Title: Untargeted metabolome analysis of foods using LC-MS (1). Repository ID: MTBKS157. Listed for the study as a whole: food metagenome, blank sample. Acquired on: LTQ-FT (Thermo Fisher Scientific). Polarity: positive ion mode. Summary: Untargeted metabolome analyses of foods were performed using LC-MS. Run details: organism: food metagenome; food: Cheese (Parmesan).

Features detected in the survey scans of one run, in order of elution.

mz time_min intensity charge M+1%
655.369 38.77 1.5e5 - -
653.371 38.84 5.9e5 - -
517.717 38.84 4.0e5 - -
560.320 38.84 3.8e5 - -
653.066 38.84 1.9e5 - -
653.272 38.92 8.9e5 - -
553.319 38.92 8.4e5 - -
860.937 38.92 7.3e5 2 91
600.014 38.92 6.3e5 - -
562.950 38.92 5.2e5 - -
399.675 38.92 4.9e5 - -
514.226 38.92 4.6e5 - -
449.571 38.92 4.5e5 - -
513.726 38.92 4.4e5 - -
677.020 38.92 4.3e5 - -
519.209 38.92 4.3e5 - -
449.321 38.92 4.2e5 - -
593.971 38.92 4.0e5 - -
514.081 38.92 4.0e5 - -
1120.613 38.92 3.8e5 - -
610.564 38.92 3.7e5 - -
266.307 38.92 3.5e5 - -
1070.454 38.92 3.5e5 - -
399.730 38.92 2.4e5 - -
342.493 38.92 2.1e5 - -
696.584 38.92 1.8e5 - -
726.076 38.99 6.7e5 3 73
719.913 38.99 6.7e5 - -
511.961 38.99 6.3e5 - -
964.820 38.99 6.2e5 - -
513.440 38.99 4.6e5 - -
576.077 38.99 4.0e5 - -
653.471 38.99 3.9e5 - -
299.555 38.99 2.6e5 - -
449.634 38.99 2.4e5 - -
725.857 39.07 8.8e5 - -
807.448 39.07 8.7e5 - -
750.203 39.07 6.8e5 - -
654.558 39.07 6.5e5 - -
800.021 39.07 6.3e5 - -
511.733 39.07 5.4e5 - -
622.348 39.07 5.2e5 - -
562.070 39.07 5.1e5 - -
748.639 39.07 4.7e5 - -
1124.083 39.07 4.0e5 - -
673.216 39.07 3.7e5 - -
514.158 39.07 3.6e5 - -
563.832 39.07 2.9e5 - -
613.685 39.07 2.8e5 - -
449.258 39.07 2.1e5 - -
676.020 39.14 7.3e5 - -
653.640 39.14 5.6e5 - -
730.611 39.21 7.1e5 - -
700.398 39.29 9.3e5 - -
700.286 39.29 8.1e5 3 87
787.443 39.29 5.9e5 2 123
630.357 39.29 3.8e5 - -
787.570 39.36 9.0e5 2 59
543.773 39.36 7.6e5 - -
700.176 39.36 7.0e5 3 110
543.929 39.36 4.1e5 - -
630.253 39.36 3.2e5 - -
543.620 39.43 9.3e5 - -
588.669 39.43 8.8e5 2 111
589.255 39.43 8.6e5 - -
642.000 39.43 4.9e5 - -
642.916 39.43 3.9e5 - -
504.574 39.43 3.7e5 - -
504.291 39.43 3.6e5 - -
589.339 39.43 3.5e5 - -
294.218 39.43 2.2e5 - -
642.824 39.50 7.4e5 - -
441.316 39.50 4.7e5 - -
441.566 39.50 4.4e5 - -
441.628 39.50 3.5e5 - -
962.246 39.57 4.6e5 - -
839.169 39.57 2.2e5 - -
583.334 39.65 6.8e5 - -
713.608 39.65 4.2e5 - -
1122.349 39.65 3.7e5 - -
540.340 39.72 7.6e5 1 36
612.644 39.72 5.4e5 - -
562.950 39.72 5.2e5 - -
750.194 39.72 4.6e5 - -
561.195 39.72 4.4e5 - -
747.084 39.72 3.7e5 - -
621.901 39.80 8.8e5 - -
569.574 39.80 7.0e5 2 106
683.187 39.80 6.0e5 1 66
614.736 39.80 5.2e5 - -
525.916 39.80 3.7e5 - -
487.922 39.80 3.7e5 - -
426.995 39.80 3.4e5 - -
196.116 39.80 2.4e5 - -
427.307 39.80 2.4e5 - -
488.279 39.80 1.9e5 - -
525.992 39.87 4.1e5 - -
621.171 39.87 3.5e5 - -
427.245 39.87 3.0e5 - -
426.933 39.87 1.5e5 - -
284.669 39.95 1.7e5 - -
741.269 40.03 1.2e5 - -
262.129 40.10 2.4e5 - -
707.992 40.10 1.3e5 - -
708.101 40.18 1.1e5 - -
675.755 40.18 9.6e4 - -
686.619 40.33 9.4e5 2 96
784.420 40.33 6.5e5 - -
610.551 40.33 6.5e5 3 58
610.664 40.33 6.2e5 - -
785.423 40.33 5.5e5 - -
687.246 40.33 4.8e5 - -
610.440 40.33 4.3e5 3 151
819.720 40.33 4.2e5 - -
907.495 40.33 4.1e5 - -
686.493 40.33 3.3e5 - -
687.370 40.33 3.1e5 - -
1124.103 40.33 1.1e5 - -
574.527 40.41 9.4e5 - -
819.579 40.41 6.8e5 - -
575.129 40.41 5.7e5 - -
819.294 40.41 4.9e5 - -
819.866 40.41 2.9e5 - -
769.047 40.41 1.1e5 3 115
623.354 40.49 2.6e5 - -
623.156 40.49 2.6e5 - -
1153.082 40.49 1.9e5 2 112
485.261 40.57 7.1e5 1 21
243.134 40.57 6.8e5 1 12
284.161 40.57 4.1e5 - -
786.208 40.57 1.1e5 - -
613.687 40.63 7.5e4 - -
675.742 40.63 6.6e4 - -
788.569 40.71 3.6e5 - -
919.661 40.71 2.9e5 - -
821.438 40.71 2.8e5 - -
788.711 40.71 2.7e5 - -
788.425 40.71 2.6e5 - -
763.630 40.71 2.3e5 - -
636.525 40.71 1.9e5 3 125
636.359 40.71 1.6e5 3 100
1009.538 40.71 1.6e5 - -
821.730 40.71 1.1e5 - -
852.125 40.79 8.2e5 3 127
731.109 40.79 4.4e5 - -
1022.553 40.79 4.1e5 - -
672.017 40.79 4.1e5 3 105
1022.349 40.79 2.7e5 - -
1016.042 40.79 2.3e5 2 113
639.345 40.79 2.3e5 - -
639.722 40.79 2.2e5 - -
821.584 40.79 2.1e5 - -
639.470 40.79 1.9e5 - -
892.479 40.79 1.7e5 - -
333.166 40.79 1.1e5 - -
719.013 40.79 9.8e4 - -
857.631 40.88 7.8e5 - -
730.966 40.88 6.3e5 - -
730.536 40.88 5.7e5 - -
857.964 40.88 4.6e5 - -
857.462 40.88 4.6e5 3 140
735.398 40.88 4.1e5 - -
227.082 40.88 3.9e5 - -
735.542 40.88 3.8e5 - -
790.430 40.88 3.7e5 - -
735.112 40.88 3.4e5 - -
790.599 40.88 2.7e5 - -
1028.956 40.88 2.4e5 - -
557.335 40.88 1.5e5 - -
1010.021 40.88 1.2e5 - -
643.600 40.88 1.1e5 - -
615.520 40.96 8.2e5 - -
922.024 40.96 7.7e5 2 78
922.274 40.96 6.5e5 - -
527.302 40.96 5.2e5 - -
922.774 40.96 3.1e5 - -
921.771 40.96 3.1e5 - -
527.589 40.96 2.9e5 - -
736.300 40.96 1.7e5 - -
857.289 40.96 1.7e5 - -
912.505 40.96 4.6e4 - -
513.775 41.04 7.3e5 2 60
644.511 41.04 1.5e5 - -
741.393 41.04 1.5e5 - -
736.159 41.04 1.4e5 - -
766.265 41.19 6.5e5 - -
766.840 41.19 5.2e5 - -
490.285 41.19 4.7e5 - -
893.637 41.19 3.3e5 - -
491.288 41.19 3.2e5 - -
644.258 41.19 1.3e5 - -
1021.563 41.28 3.1e5 - -
540.811 41.28 2.8e5 - -
780.685 41.36 9.4e5 - -
520.959 41.36 9.3e5 - -
780.936 41.36 7.9e5 - -
520.625 41.36 5.7e5 - -
462.272 41.36 5.3e5 - -
780.434 41.36 5.0e5 - -
715.401 41.36 4.8e5 1 60
